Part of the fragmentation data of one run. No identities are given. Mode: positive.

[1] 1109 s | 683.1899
ProductMz:
640.4827, 542.5157, 461.0551, 460.3776, 387.0985, 313.0659, 311.1505, 239.0406, 238.0345, 237.0398, 223.0910, 207.0812, 165.0758, 162.9500
Relative:
5, 7, 11, 6, 7, 7, 10, 39, 36, 100, 4, 6, 6, 13

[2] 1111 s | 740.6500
ProductMz:
722.5512, 710.7023, 185.9725, 184.9815, 183.9986
Relative:
13, 7, 8, 22, 100

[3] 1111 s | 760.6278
ProductMz:
760.6304, 701.5565, 577.5630, 184.0735, 146.9819
Relative:
5, 53, 100, 11, 10

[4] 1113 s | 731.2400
ProductMz:
682.1052, 681.2440, 238.0721, 237.0195, 184.0189
Relative:
100, 11, 6, 11, 22

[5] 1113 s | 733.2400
ProductMz:
239.0759, 238.0799, 237.0794, 185.0770, 184.0732
Relative:
10, 12, 21, 6, 100

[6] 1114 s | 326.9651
ProductMz:
309.2739, 308.2883, 291.1143, 271.1801, 269.2280, 265.2631, 251.0161, 249.9862, 243.1677, 239.0746, 224.7997, 197.1529, 171.0231, 137.0171
Relative:
41, 12, 35, 9, 14, 12, 100, 10, 12, 35, 24, 16, 22, 9

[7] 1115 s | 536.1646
ProductMz:
415.0371, 359.0288, 344.9767, 341.0179, 326.9659, 299.0619, 281.0514, 239.0953, 223.0639, 221.0845, 167.0555, 149.0449, 147.0657
Relative:
55, 11, 15, 16, 13, 72, 100, 4, 11, 15, 6, 52, 14

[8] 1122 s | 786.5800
ProductMz:
187.0814, 186.0778, 185.0771, 184.0734, 124.9998
Relative:
8, 39, 40, 100, 5

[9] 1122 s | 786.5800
ProductMz:
743.3735, 645.4730, 187.0631, 186.0003, 184.9764, 183.9830
Relative:
10, 9, 8, 39, 47, 100

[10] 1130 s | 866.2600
ProductMz:
831.0455, 817.1149, 808.5866, 520.0446, 505.1112, 504.0651, 503.1517, 445.1950, 431.0881, 429.1435, 373.1691, 357.0007, 356.0714, 355.0140
Relative:
48, 94, 36, 14, 27, 21, 12, 15, 13, 30, 12, 46, 43, 100

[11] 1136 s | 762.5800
ProductMz:
187.0814, 186.0778, 185.0770, 184.0734, 124.9998
Relative:
10, 46, 43, 100, 5

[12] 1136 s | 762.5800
ProductMz:
186.9822, 185.9861, 184.9800, 183.9858
Relative:
13, 57, 64, 100

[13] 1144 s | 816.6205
ProductMz:
799.1790, 758.4923, 757.4150, 675.3665, 631.5116, 502.2708, 184.0815
Relative:
5, 100, 15, 24, 8, 4, 6

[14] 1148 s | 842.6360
ProductMz:
783.4954, 659.5015, 637.5204, 184.0735, 146.9819, 124.9997
Relative:
6, 35, 7, 100, 13, 5

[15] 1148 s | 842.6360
ProductMz:
784.5153, 783.3964, 659.5410, 657.6354, 184.0014
Relative:
85, 100, 15, 5, 5

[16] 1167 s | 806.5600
ProductMz:
806.5679, 747.4942, 623.5020, 601.5200, 184.0735, 146.9819
Relative:
26, 51, 100, 27, 5, 47

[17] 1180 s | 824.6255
ProductMz:
824.6217, 777.8766, 641.5621, 531.1339, 488.9541, 488.5554, 397.3064, 392.3213, 226.0465, 198.0893, 191.9944, 186.0766, 185.0765, 184.0733
Relative:
8, 6, 6, 5, 5, 5, 5, 5, 5, 15, 5, 5, 22, 100

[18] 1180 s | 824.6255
ProductMz:
824.6366, 807.4606, 795.3267, 766.5950, 765.4708, 764.7795, 696.5465, 688.8801, 682.7894, 641.4651, 544.3898, 492.3461, 462.3013, 184.0827
Relative:
18, 9, 7, 100, 97, 21, 10, 15, 23, 12, 13, 5, 7, 11

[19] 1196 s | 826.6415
ProductMz:
808.6181, 797.6088, 783.0027, 768.4720, 767.3173, 765.8385, 764.6464, 650.6487, 603.5489, 548.3027, 465.4149, 464.4010, 462.3019, 184.1574
Relative:
50, 12, 17, 93, 100, 12, 12, 12, 13, 14, 15, 21, 18, 19

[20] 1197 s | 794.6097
ProductMz:
735.4037, 734.5267, 611.3936, 183.9876
Relative:
100, 8, 24, 83

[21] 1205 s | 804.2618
ProductMz:
755.1506, 754.3652, 533.0616, 237.0234
Relative:
100, 12, 5, 28

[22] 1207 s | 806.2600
ProductMz:
311.0979, 239.0758, 238.0799, 237.0794, 184.0731
Relative:
6, 26, 27, 100, 6

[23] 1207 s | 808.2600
ProductMz:
624.5056, 313.0959, 241.0733, 240.0773, 239.0761, 238.0799, 237.0795, 184.0733
Relative:
5, 6, 6, 13, 66, 46, 100, 62

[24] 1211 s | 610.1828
ProductMz:
418.9956, 415.0373, 400.9849, 355.0703, 299.0620, 285.0100, 281.0515, 266.9992, 239.0953, 221.0846, 149.0450, 147.0658
Relative:
5, 11, 16, 100, 14, 21, 20, 10, 9, 32, 15, 4

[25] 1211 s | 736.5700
ProductMz:
186.0776, 185.0768, 184.0733
Relative:
10, 25, 100

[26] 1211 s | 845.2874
ProductMz:
832.5858, 786.5289, 785.4540, 784.2568, 757.4783, 662.3940, 661.4616, 465.3872, 464.4296, 184.1202
Relative:
8, 44, 100, 8, 7, 7, 8, 4, 12, 21

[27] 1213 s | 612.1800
ProductMz:
417.0354, 402.9825, 357.0678, 356.0706, 355.0702, 299.0617, 287.0067, 285.0099, 283.0484, 281.0513, 239.0953, 223.0809, 221.0845, 149.0449
Relative:
13, 19, 100, 45, 64, 14, 14, 18, 13, 18, 11, 14, 34, 22

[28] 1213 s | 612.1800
ProductMz:
579.0410, 372.9724, 356.9819, 356.0131, 355.0093, 282.9733, 221.0044
Relative:
8, 5, 100, 38, 58, 4, 4

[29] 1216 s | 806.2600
ProductMz:
311.0978, 239.0758, 238.0799, 237.0795, 184.0733
Relative:
5, 27, 27, 100, 11

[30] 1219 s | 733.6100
ProductMz:
186.0775, 185.0769, 184.0732
Relative:
11, 26, 100

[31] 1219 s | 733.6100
ProductMz:
715.5521, 186.0186, 185.0348, 184.0103
Relative:
18, 12, 28, 100

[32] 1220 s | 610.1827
ProductMz:
418.9952, 415.0373, 400.9845, 355.0701, 299.0619, 285.0099, 281.0513, 266.9991, 239.0951, 221.0845, 149.0449, 147.0656
Relative:
5, 10, 15, 100, 13, 20, 18, 10, 10, 30, 15, 4

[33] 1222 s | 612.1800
ProductMz:
417.0356, 402.9825, 357.0679, 356.0709, 355.0702, 299.0614, 287.0081, 285.0103, 283.0488, 281.0511, 239.0953, 223.0809, 221.0845, 149.0450
Relative:
14, 21, 100, 36, 65, 11, 14, 18, 18, 17, 14, 15, 37, 22

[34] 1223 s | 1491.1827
ProductMz:
943.6102, 774.6273, 760.5750, 731.5552
Relative:
100, 8, 93, 57

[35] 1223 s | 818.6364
ProductMz:
760.5330, 759.5580, 677.5181, 183.9891
Relative:
100, 14, 6, 17

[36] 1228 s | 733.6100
ProductMz:
186.0777, 185.0770, 184.0734
Relative:
10, 26, 100

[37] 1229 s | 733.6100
ProductMz:
715.5338, 186.0183, 185.0284, 184.0144
Relative:
20, 12, 29, 100

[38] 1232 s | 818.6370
ProductMz:
760.6058, 759.4765, 758.5535, 677.6607, 676.8656, 676.1423, 635.4478, 633.5907, 552.3090, 526.4391, 506.4633, 505.4707, 504.3716, 184.0049
Relative:
100, 63, 8, 15, 7, 28, 8, 8, 32, 8, 10, 5, 13, 90

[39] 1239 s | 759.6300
ProductMz:
741.5997, 186.0496, 185.0438, 184.0451
Relative:
17, 14, 33, 100

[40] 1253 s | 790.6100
ProductMz:
187.0814, 186.0777, 185.0770, 184.0734
Relative:
10, 44, 42, 100

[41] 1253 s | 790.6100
ProductMz:
186.9868, 186.0161, 185.0423, 184.0191
Relative:
8, 39, 38, 100

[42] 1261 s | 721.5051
ProductMz:
704.4969, 703.5912, 678.6874, 661.3769, 658.5338, 651.4003, 597.5497, 596.4456, 567.7175, 311.3787, 294.1556, 283.0999, 280.2963, 184.0518
Relative:
11, 58, 21, 18, 11, 18, 37, 46, 16, 12, 20, 14, 100, 50

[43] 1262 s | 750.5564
ProductMz:
732.5762, 663.4440, 626.5126, 625.4863, 609.4761, 603.5714, 392.1943, 390.2102, 387.2343, 364.1925, 361.3173, 359.2509, 183.9892
Relative:
12, 9, 100, 93, 6, 5, 8, 28, 24, 62, 7, 4, 8

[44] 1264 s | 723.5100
ProductMz:
706.5773, 705.6711, 704.9843, 680.4533, 679.4146, 664.5459, 663.4306, 625.5892, 599.5001, 598.5927, 582.6384, 581.5184, 576.6518, 184.0039
Relative:
16, 43, 13, 21, 12, 100, 52, 16, 92, 29, 15, 15, 15, 23

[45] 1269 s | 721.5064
ProductMz:
186.0778, 185.0770, 184.0734
Relative:
16, 29, 100

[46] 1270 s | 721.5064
ProductMz:
597.4621, 480.2827, 185.9690, 184.9777, 183.9926
Relative:
6, 7, 11, 27, 100

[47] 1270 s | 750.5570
ProductMz:
732.5931, 707.4532, 663.4890, 626.5817, 625.6592, 609.6298, 608.8438, 392.3645, 390.2610, 387.2565, 364.2283, 361.2585, 184.9856, 183.9734
Relative:
19, 38, 16, 66, 12, 10, 6, 7, 100, 12, 37, 18, 11, 61

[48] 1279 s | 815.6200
ProductMz:
186.0777, 185.0769, 184.0734, 124.9998
Relative:
22, 32, 100, 4

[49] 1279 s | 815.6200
ProductMz:
186.0109, 185.0338, 184.0500
Relative:
25, 38, 100

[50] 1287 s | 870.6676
ProductMz:
852.5652, 812.5140, 811.4950, 490.2141
Relative:
6, 100, 25, 7

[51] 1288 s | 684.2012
ProductMz:
429.0887, 400.9848, 359.0288, 355.0703, 341.0179, 299.0619, 285.0099, 281.0515, 266.9992, 239.0952, 225.0430, 221.0845, 207.0325, 149.0449
Relative:
44, 16, 73, 70, 100, 13, 18, 18, 9, 15, 28, 48, 8, 30

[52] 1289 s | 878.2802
ProductMz:
829.2034, 828.3572, 607.1725, 237.0604
Relative:
100, 13, 7, 24

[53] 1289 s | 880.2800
ProductMz:
311.0981, 239.0761, 238.0802, 237.0796, 223.0640, 163.0605
Relative:
6, 23, 27, 100, 5, 4

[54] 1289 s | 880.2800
ProductMz:
831.1660, 830.0784, 609.1428, 239.0700, 238.0635, 237.0629
Relative:
100, 14, 5, 4, 5, 15

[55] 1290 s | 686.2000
ProductMz:
431.0865, 429.0889, 361.0262, 360.0289, 359.0286, 357.0676, 356.0704, 355.0698, 343.0156, 342.0181, 341.0175, 225.0430, 221.0844, 149.0449
Relative:
54, 24, 79, 38, 69, 70, 39, 57, 100, 47, 91, 43, 67, 47

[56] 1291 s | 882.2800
ProductMz:
313.0954, 311.0988, 240.0771, 239.0759, 238.0801, 237.0794, 163.0606
Relative:
4, 4, 11, 55, 43, 100, 6

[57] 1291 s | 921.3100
ProductMz:
862.4724, 861.6219, 860.3744, 836.5792, 835.4592, 792.6238, 768.1273, 640.4933
Relative:
8, 32, 16, 37, 100, 5, 4, 6

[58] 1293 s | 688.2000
ProductMz:
363.0237, 361.0260, 360.0292, 358.0678, 357.0677, 345.0131, 344.0159, 343.0153, 342.0181, 341.0176, 225.0432, 223.0805, 221.0844, 149.0448
Relative:
30, 67, 26, 26, 58, 39, 36, 100, 35, 28, 30, 32, 40, 43

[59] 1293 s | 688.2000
ProductMz:
433.0081, 432.0005, 430.9995, 429.9996, 428.9994, 358.9789, 358.0197, 356.9471, 356.0345, 354.9669, 344.9280, 344.1127, 342.9864, 341.0130
Relative:
96, 65, 100, 25, 14, 14, 10, 26, 8, 8, 8, 7, 17, 5

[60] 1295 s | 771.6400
ProductMz:
753.5507, 712.4560, 711.4602, 630.4891, 629.5091, 184.0032
Relative:
13, 4, 13, 90, 7, 100

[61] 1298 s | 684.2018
ProductMz:
429.0882, 400.9843, 359.0284, 355.0698, 341.0175, 299.0614, 285.0096, 281.0510, 239.0950, 225.0428, 221.0843, 207.0322, 149.0448, 147.0655
Relative:
43, 18, 75, 68, 100, 14, 18, 20, 15, 27, 44, 10, 28, 9

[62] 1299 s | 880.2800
ProductMz:
239.0757, 238.0798, 237.0792
Relative:
23, 26, 100

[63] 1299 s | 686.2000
ProductMz:
431.0854, 361.0257, 360.0282, 359.0291, 357.0670, 356.0707, 355.0701, 343.0152, 342.0182, 341.0174, 281.0505, 225.0432, 221.0842, 149.0448
Relative:
32, 74, 42, 71, 65, 33, 56, 100, 44, 96, 23, 45, 72, 57

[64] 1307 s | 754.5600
ProductMz:
736.5286, 394.2810, 393.2772, 392.2827, 363.2675, 362.2781, 361.2725
Relative:
28, 55, 100, 66, 17, 25, 15

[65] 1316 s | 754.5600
ProductMz:
736.5526, 613.5073, 394.2630, 393.2785, 392.2711, 363.2497, 362.2427, 361.2529
Relative:
27, 100, 51, 91, 67, 17, 25, 14

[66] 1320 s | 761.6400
ProductMz:
743.5221, 185.9543, 184.9973, 183.9830
Relative:
17, 11, 26, 100

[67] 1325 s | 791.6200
ProductMz:
186.0776, 185.0769, 184.0732, 124.9997
Relative:
18, 30, 100, 4

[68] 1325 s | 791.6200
ProductMz:
781.8408, 762.0323, 185.9926, 184.9720, 183.9969
Relative:
6, 13, 18, 30, 100

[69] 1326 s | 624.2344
ProductMz:
369.1212, 355.0700, 299.0616, 295.1031, 281.0512, 239.0950, 225.0428, 221.0843, 209.0113, 207.0323, 167.0555, 149.0448, 147.0656
Relative:
7, 8, 22, 28, 30, 33, 61, 100, 5, 22, 6, 39, 11

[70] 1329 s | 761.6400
ProductMz:
743.5381, 185.9994, 184.9903, 183.9782
Relative:
18, 12, 29, 100

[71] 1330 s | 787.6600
ProductMz:
769.6373, 186.0160, 185.0539, 184.0529
Relative:
18, 7, 26, 100

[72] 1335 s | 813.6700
ProductMz:
795.6659, 794.5941, 186.0980, 185.0023, 184.0095
Relative:
20, 6, 8, 23, 100

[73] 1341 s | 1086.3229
ProductMz:
1052.1549, 1038.2748, 1037.1194, 578.0242, 503.9812, 503.0458, 430.0469, 429.0970, 371.0781, 356.1078, 355.0662, 341.0975, 284.9031, 281.1988
Relative:
55, 100, 31, 20, 62, 56, 24, 54, 20, 34, 84, 31, 18, 23

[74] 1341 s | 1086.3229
ProductMz:
1051.1565, 1037.1598, 1035.9651, 1025.8389, 985.1107, 577.1531, 503.0734, 445.0717, 429.0504, 355.0136, 340.8109, 281.0799, 269.0702, 266.9984
Relative:
46, 88, 22, 8, 9, 18, 45, 13, 59, 100, 8, 20, 10, 9

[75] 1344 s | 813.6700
ProductMz:
795.5787, 794.5875, 185.9742, 184.9788, 184.0056
Relative:
18, 7, 6, 21, 100

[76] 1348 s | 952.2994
ProductMz:
903.1223, 902.2416, 681.0395, 607.1078, 237.0076
Relative:
100, 15, 10, 4, 21

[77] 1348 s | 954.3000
ProductMz:
311.0982, 239.0760, 238.0802, 237.0795, 223.0639, 163.0606
Relative:
6, 19, 26, 100, 6, 4

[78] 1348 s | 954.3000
ProductMz:
905.1448, 904.0734, 683.1328, 237.0372
Relative:
100, 20, 7, 14

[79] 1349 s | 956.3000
ProductMz:
313.0955, 311.0987, 240.0771, 239.0759, 238.0800, 237.0795, 223.0639, 163.0606
Relative:
5, 5, 9, 47, 41, 100, 5, 4

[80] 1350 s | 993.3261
ProductMz:
976.7820, 975.8160, 974.8712, 933.8482, 908.3659, 905.8249, 873.5538, 847.6591, 811.5259, 795.1333, 723.4545, 626.3518, 465.3815, 309.2742
Relative:
74, 100, 45, 24, 24, 22, 30, 25, 26, 22, 79, 19, 29, 30

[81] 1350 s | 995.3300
ProductMz:
977.7045, 976.9426, 975.8434, 959.4772, 935.6127, 910.7793, 895.2764, 865.9352, 859.6415, 856.5671, 833.8438, 811.2791, 648.3889, 632.3793
Relative:
100, 28, 67, 38, 84, 25, 25, 46, 39, 59, 95, 38, 43, 26

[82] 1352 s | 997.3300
ProductMz:
980.9409, 979.1786, 975.1734, 912.6087, 905.1496, 862.8673, 861.9238, 855.9440, 816.4456, 815.7640, 808.6044, 787.4422, 762.6623, 745.5573
Relative:
26, 78, 61, 100, 47, 30, 41, 48, 31, 25, 35, 31, 30, 34

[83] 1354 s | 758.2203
ProductMz:
429.0886, 415.0370, 359.0287, 355.0701, 344.9766, 341.0178, 299.0618, 285.0097, 281.0512, 239.0952, 225.0429, 221.0845, 149.0449, 147.0657
Relative:
13, 54, 53, 44, 17, 71, 68, 14, 100, 16, 29, 50, 65, 18

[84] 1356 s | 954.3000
ProductMz:
311.0983, 239.0757, 238.0799, 237.0794, 223.0640
Relative:
5, 17, 24, 100, 5

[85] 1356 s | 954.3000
ProductMz:
905.1274, 904.4962, 683.1331, 239.0484, 238.0742, 236.9968
Relative:
100, 33, 7, 4, 5, 14

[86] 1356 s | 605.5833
ProductMz:
588.4182, 570.4684, 569.6247, 346.2552, 299.1507
Relative:
100, 93, 7, 77, 81

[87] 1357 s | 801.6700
ProductMz:
783.6476, 782.5817, 186.1619, 185.0290, 184.0367
Relative:
20, 8, 8, 25, 100

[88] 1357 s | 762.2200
ProductMz:
638.5841, 417.0340, 361.0255, 357.0672, 343.0152, 301.0589, 300.0620, 299.0612, 283.0487, 282.0518, 281.0509, 221.0847, 184.0732, 149.0448
Relative:
28, 15, 14, 13, 19, 16, 11, 14, 26, 14, 20, 14, 100, 26

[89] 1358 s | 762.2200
ProductMz:
638.5463, 507.0355, 506.0505, 505.0153, 504.1545, 433.0624, 432.0899, 431.1254, 343.0753, 284.0509, 283.0201, 282.0419, 281.0203, 184.0145
Relative:
100, 50, 31, 54, 15, 21, 17, 33, 14, 13, 58, 26, 38, 31

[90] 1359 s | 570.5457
ProductMz:
496.4794, 328.3054, 299.1935, 272.2541, 271.2741, 254.2386, 225.1443, 207.0767, 172.1036, 149.0437, 137.0420, 134.9637, 122.9622, 121.0177
Relative:
9, 15, 46, 100, 13, 31, 58, 5, 5, 7, 6, 11, 6, 6

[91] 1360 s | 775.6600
ProductMz:
757.6362, 756.5652, 185.9786, 185.0016, 184.0115
Relative:
17, 6, 9, 30, 100

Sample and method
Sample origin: Homo sapiens
MS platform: LTQ Velos ETD
Preparation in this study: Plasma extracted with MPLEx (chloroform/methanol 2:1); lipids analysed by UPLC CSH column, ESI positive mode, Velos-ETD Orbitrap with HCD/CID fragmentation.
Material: blood plasma
Method: LC-MS/MS lipidomics, positive mode
Clinical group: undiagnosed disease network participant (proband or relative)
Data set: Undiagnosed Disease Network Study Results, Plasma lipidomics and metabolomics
